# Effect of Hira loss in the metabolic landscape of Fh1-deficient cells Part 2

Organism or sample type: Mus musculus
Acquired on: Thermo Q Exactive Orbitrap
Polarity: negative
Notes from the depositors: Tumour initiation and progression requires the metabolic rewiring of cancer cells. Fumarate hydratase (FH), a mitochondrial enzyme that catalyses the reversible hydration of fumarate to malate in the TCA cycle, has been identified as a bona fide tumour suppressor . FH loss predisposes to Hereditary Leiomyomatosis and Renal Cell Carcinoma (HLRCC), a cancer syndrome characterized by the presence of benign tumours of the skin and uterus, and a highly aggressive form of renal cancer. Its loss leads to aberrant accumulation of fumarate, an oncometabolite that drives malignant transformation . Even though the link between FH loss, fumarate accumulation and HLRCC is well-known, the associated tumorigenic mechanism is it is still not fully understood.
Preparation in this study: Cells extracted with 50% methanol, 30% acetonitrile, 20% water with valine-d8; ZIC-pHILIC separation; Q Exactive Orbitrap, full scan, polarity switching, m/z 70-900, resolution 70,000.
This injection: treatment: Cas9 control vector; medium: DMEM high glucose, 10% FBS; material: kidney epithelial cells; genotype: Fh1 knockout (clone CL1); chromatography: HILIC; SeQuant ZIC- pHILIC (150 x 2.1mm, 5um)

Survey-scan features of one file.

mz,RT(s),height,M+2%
152.884,505,8.4e4,-
261.055,505,7.5e4,-
219.078,505,7.4e4,-
129.056,506,5.2e5,-
404.189,506,4.9e5,-
262.996,506,4.1e5,-
457.146,506,2.2e5,-
170.833,506,2.1e5,-
284.268,506,1.9e5,-
152.872,506,1.5e5,-
329.153,506,1.4e5,-
136.863,506,1.3e5,-
421.931,506,9.3e4,-
269.212,506,7.9e4,-
365.969,506,7.8e4,-
150.887,506,7.8e4,-
154.869,506,7.6e4,-
87.009,507,6.6e5,-
247.040,507,6.0e5,-
440.165,507,5.3e5,31
260.998,507,4.7e5,-
211.002,507,4.6e5,-
370.141,507,4.4e5,-
205.072,507,2.8e5,-
419.204,507,2.7e5,-
209.067,507,1.5e5,-
517.101,507,1.3e5,-
82.954,507,1.2e5,-
199.098,507,1.1e5,-
459.142,507,9.4e4,-
317.109,507,8.2e4,-
167.837,509,3.4e5,-
154.037,509,2.3e5,-
135.895,509,1.7e5,-
124.122,509,1.4e5,-
366.016,509,9.5e4,-
575.060,509,8.7e4,-
191.020,509,8.3e4,-
325.095,509,7.4e4,-
73.030,510,5.9e5,-
136.892,510,5.0e5,-
256.237,510,2.7e5,-
164.039,510,1.7e5,-
103.040,510,1.4e5,-
399.132,510,9.4e4,-
132.900,510,9.4e4,-
241.218,510,8.9e4,-
98.025,511,8.0e5,-
169.834,511,4.3e5,-
171.832,511,2.2e5,-
219.184,511,1.0e5,-
111.045,511,7.3e4,-
239.030,512,1.2e5,-
219.186,512,1.2e5,-
239.129,512,9.3e4,-
131.071,512,8.0e4,-
213.186,514,1.4e5,-
335.050,514,1.3e5,-
185.118,514,9.0e4,-
73.030,515,6.7e5,-
248.973,515,2.3e5,-
224.013,515,1.8e5,-
392.160,515,1.7e5,-
74.025,515,1.2e5,-
346.118,515,7.4e4,-
116.072,516,3.4e5,-
244.068,516,1.5e5,-
233.078,516,1.4e5,-
85.030,517,6.0e5,-
161.057,517,2.3e5,-
355.173,517,8.1e4,-
237.092,517,7.5e4,-
203.054,519,1.5e5,-
351.178,520,3.4e5,-
377.143,520,2.3e5,-
100.986,520,2.0e5,-
177.092,520,1.0e5,-
106.041,521,2.7e5,-
206.047,521,2.6e5,-
109.041,521,1.6e5,-
250.037,521,1.4e5,-
355.098,521,1.1e5,-
132.057,521,9.7e4,-
148.044,521,9.0e4,-
310.115,522,1.1e5,-
240.144,522,8.1e4,-
381.204,522,7.3e4,-
96.009,524,3.7e5,-
245.114,524,3.6e5,-
369.099,524,1.7e5,-
71.014,524,1.4e5,-
784.151,526,3.1e5,-
199.134,526,1.0e5,-
294.180,526,7.3e4,-
391.572,527,8.6e4,-
124.040,527,8.6e4,-
101.024,530,6.8e5,-
202.084,530,2.1e5,-
370.125,530,1.1e5,-
155.071,530,1.0e5,-
95.980,530,7.8e4,-
73.030,531,6.6e5,-
192.051,531,2.7e5,-
456.132,531,1.0e5,-
104.035,532,7.7e4,-
369.121,534,6.2e5,-
111.009,534,9.9e4,-
102.064,535,5.1e5,-
277.051,535,2.1e5,-
87.009,536,6.7e5,-
168.050,536,3.3e5,-
219.167,536,9.5e4,-
98.025,538,7.1e5,-
178.072,538,6.6e5,-
275.054,538,5.7e5,-
186.088,538,4.2e5,-
139.007,538,1.6e5,-
368.125,538,1.5e5,-
183.103,538,8.9e4,-
152.072,538,8.2e4,-
232.094,539,3.4e5,-
95.976,539,1.7e5,-
254.078,539,1.2e5,-
623.215,539,9.0e4,-
119.071,539,9.0e4,-
153.072,539,7.6e4,-
148.040,540,7.9e5,-
164.035,540,2.4e5,-
381.102,540,1.4e5,-
427.127,540,1.2e5,-
210.081,540,1.1e5,-
312.130,540,9.6e4,-
188.068,540,7.5e4,-
138.020,541,8.7e5,-
139.007,541,2.0e5,-
300.112,541,1.9e5,-
248.058,541,1.6e5,-
330.123,541,1.4e5,-
239.077,541,1.4e5,-
219.164,541,1.2e5,-
270.102,541,9.4e4,-
261.060,541,8.7e4,-
321.081,541,8.7e4,-
256.086,541,8.1e4,-
194.906,541,7.6e4,-
393.134,543,2.3e5,-
170.102,543,1.4e5,-
201.038,543,1.0e5,-
234.042,543,9.2e4,-
519.146,543,8.9e4,-
309.102,543,7.4e4,-
390.145,544,9.1e5,-
71.014,544,8.5e5,-
87.009,544,8.1e5,-
149.046,544,2.8e5,-
215.024,544,1.7e5,-
601.233,544,1.5e5,-
141.017,544,1.3e5,-
465.198,544,1.1e5,-
463.094,544,1.1e5,-
336.131,544,9.7e4,-
299.099,544,9.6e4,-
215.019,544,8.2e4,-
344.099,544,8.1e4,-
273.121,545,7.9e5,-
131.046,545,4.9e5,-
293.011,545,1.4e5,-
283.030,545,1.0e5,-
146.082,545,1.0e5,-
525.219,545,9.7e4,-
592.191,545,9.4e4,-
690.167,545,8.5e4,-
406.172,545,7.9e4,-
383.115,546,1.9e5,-
153.017,546,1.2e5,-
510.104,546,1.2e5,-
371.131,546,8.9e4,-
215.047,546,8.7e4,-
71.014,548,8.1e5,-
85.030,548,6.9e5,-
127.076,548,2.0e5,-
473.240,548,1.5e5,-
401.076,548,1.3e5,-
241.145,548,1.3e5,-
326.146,548,1.3e5,-
358.136,549,2.3e5,-
229.072,549,7.3e4,-
118.045,550,2.0e5,-
186.038,550,8.3e4,-
200.054,551,5.2e5,-
118.046,551,4.2e5,-
307.095,551,3.9e5,-
212.054,551,2.8e5,-
281.074,551,1.9e5,-
227.093,551,1.6e5,-
531.185,552,2.4e5,-
118.063,552,2.1e5,-
376.092,552,1.4e5,-
117.056,552,1.3e5,-
223.134,552,1.2e5,-
298.061,552,1.1e5,-
386.182,552,9.2e4,-
449.098,552,9.2e4,-
422.114,552,8.2e4,-
298.132,554,6.5e5,-
300.130,554,5.5e5,-
470.179,554,4.5e5,-
400.132,554,4.0e5,-
176.010,554,2.7e5,-
310.130,554,2.5e5,-
238.010,554,2.5e5,-
215.044,554,2.2e5,-
298.092,554,2.2e5,-
118.041,554,1.3e5,-
275.066,554,1.3e5,-
394.115,554,1.0e5,-
227.129,554,8.7e4,-
292.017,554,8.6e4,-
312.146,554,8.2e4,-
74.025,555,6.4e5,-
308.058,555,5.4e5,-
177.040,555,2.8e5,-
80.917,555,1.9e5,-
261.067,555,1.4e5,-
88.049,555,1.4e5,-
248.054,555,1.4e5,-
681.268,555,1.3e5,-
135.971,555,1.3e5,-
72.993,555,1.2e5,-
277.086,555,1.1e5,-
523.247,555,9.1e4,-
98.025,556,8.1e5,-
375.115,556,3.7e5,-
244.119,556,2.6e5,-
99.045,556,1.9e5,-
272.087,556,1.9e5,-
611.220,556,1.6e5,-
405.191,556,1.3e5,-
127.040,556,1.2e5,-
172.993,556,1.1e5,-
378.137,556,1.1e5,-
316.125,556,1.0e5,-
331.135,556,1.0e5,-
72.009,557,8.3e5,-
280.104,557,8.0e5,-
258.982,557,7.7e5,-
119.048,557,4.4e5,-
158.127,557,3.1e5,-
382.104,557,3.1e5,-
305.104,557,2.5e5,-
74.531,557,2.2e5,-
322.096,557,1.8e5,-
90.028,557,1.7e5,-
160.062,557,1.5e5,-
115.921,557,1.3e5,-
243.087,557,1.3e5,-
103.015,557,1.2e5,-
136.991,557,9.8e4,-
118.055,559,6.7e5,-
328.125,559,4.1e5,-
330.142,559,2.8e5,-
118.038,559,2.7e5,-
118.064,559,2.6e5,-
540.227,559,2.3e5,-
298.066,559,1.7e5,-
342.134,559,1.4e5,-
118.043,559,1.2e5,-
211.134,559,1.2e5,-
195.078,559,1.2e5,-
461.137,559,1.0e5,-
99.020,559,9.1e4,-
307.041,559,8.8e4,-
397.117,559,8.7e4,-
223.109,559,8.5e4,-
298.254,559,8.0e4,-
260.980,560,8.1e5,-
320.097,560,1.9e5,-
226.109,560,1.4e5,-
265.148,560,1.3e5,-
209.067,560,1.2e5,-
278.037,560,1.2e5,-
260.075,560,1.1e5,-
149.097,560,1.1e5,-
185.045,560,8.7e4,-
299.100,560,8.5e4,-
215.065,560,8.3e4,-
298.129,561,4.4e5,-
88.004,561,2.7e5,-
546.173,561,2.5e5,-
106.041,561,2.3e5,-
83.025,561,2.0e5,-
78.919,561,1.9e5,-
99.009,561,1.8e5,-
215.042,561,1.6e5,-
95.014,561,1.6e5,-
86.025,561,1.6e5,-
155.108,561,1.4e5,-
132.050,561,9.3e4,-
94.030,561,8.1e4,-
260.129,561,7.9e4,-
140.033,561,7.8e4,-
307.167,561,7.6e4,-
131.035,562,5.4e5,-
278.981,562,2.0e5,-
125.024,562,1.3e5,-
118.067,562,9.2e4,-
479.079,562,9.1e4,-
486.165,562,7.4e4,-
547.169,564,9.7e5,-
85.030,564,7.5e5,-
430.157,564,4.1e5,-
391.066,564,1.8e5,-
162.049,564,1.3e5,-
158.043,564,1.1e5,-
330.124,564,1.0e5,-
92.026,564,9.0e4,-
349.072,564,9.0e4,-
344.099,564,8.2e4,-
130.051,565,4.3e5,-
188.093,565,4.0e5,-
139.007,565,3.0e5,-
369.085,565,2.3e5,-
368.156,565,2.2e5,-
75.009,565,2.1e5,-
211.001,565,2.0e5,-
558.191,565,1.8e5,-
215.023,565,1.7e5,-
290.089,565,1.1e5,-
83.014,565,1.1e5,-
137.001,565,8.0e4,-
259.986,565,7.8e4,-
143.035,566,7.7e5,-
310.115,566,5.5e5,-
116.929,566,3.8e5,-
174.077,566,1.3e5,-
525.219,566,1.1e5,-
445.083,566,9.9e4,-
225.062,566,9.7e4,-
529.172,566,7.8e4,-
87.009,567,8.1e5,-
379.065,567,5.4e5,-
103.999,567,5.3e5,-
80.965,567,3.4e5,-
152.035,567,3.2e5,-
347.075,567,3.1e5,-
265.048,567,3.0e5,-
176.056,567,2.2e5,-
218.078,567,2.0e5,-
385.117,567,1.4e5,-
374.113,567,1.4e5,-
418.173,567,1.2e5,-
153.072,567,1.1e5,-
153.017,567,7.6e4,-
307.080,567,7.4e4,-
199.001,569,8.3e5,-
194.049,569,3.6e5,-
472.118,569,3.4e5,-
382.048,569,2.7e5,-
166.975,569,2.5e5,-
75.009,569,2.3e5,-
482.092,569,2.3e5,-
141.092,569,1.9e5,-
206.010,569,1.6e5,-
219.164,569,1.2e5,-
229.072,569,9.9e4,-
146.013,569,9.5e4,-
125.036,569,7.4e4,-
433.114,570,5.9e5,-
123.993,570,2.9e5,-
415.103,570,2.3e5,-
324.016,570,2.0e5,-
123.968,570,1.4e5,-
273.000,570,1.3e5,-
378.098,570,1.2e5,-
460.111,570,1.2e5,-
221.984,570,1.1e5,-
218.010,570,1.1e5,-
297.974,570,8.3e4,-
322.081,570,8.1e4,-
492.121,570,8.1e4,-
316.140,570,7.7e4,-
141.019,570,7.4e4,-
138.020,571,8.8e5,-
221.182,571,2.6e5,-
431.091,571,1.8e5,-
121.051,571,8.5e4,-
219.103,571,7.9e4,-
585.125,572,3.2e5,-
521.034,572,3.1e5,-
124.000,572,2.2e5,-
710.140,572,1.5e5,-
646.050,572,1.4e5,-
223.028,572,1.1e5,-
286.979,572,7.4e4,-
874.098,574,2.4e5,30
107.050,574,1.1e5,-
835.155,574,9.7e4,-
771.064,574,9.5e4,-
624.067,575,5.6e5,32
124.021,575,4.9e5,-
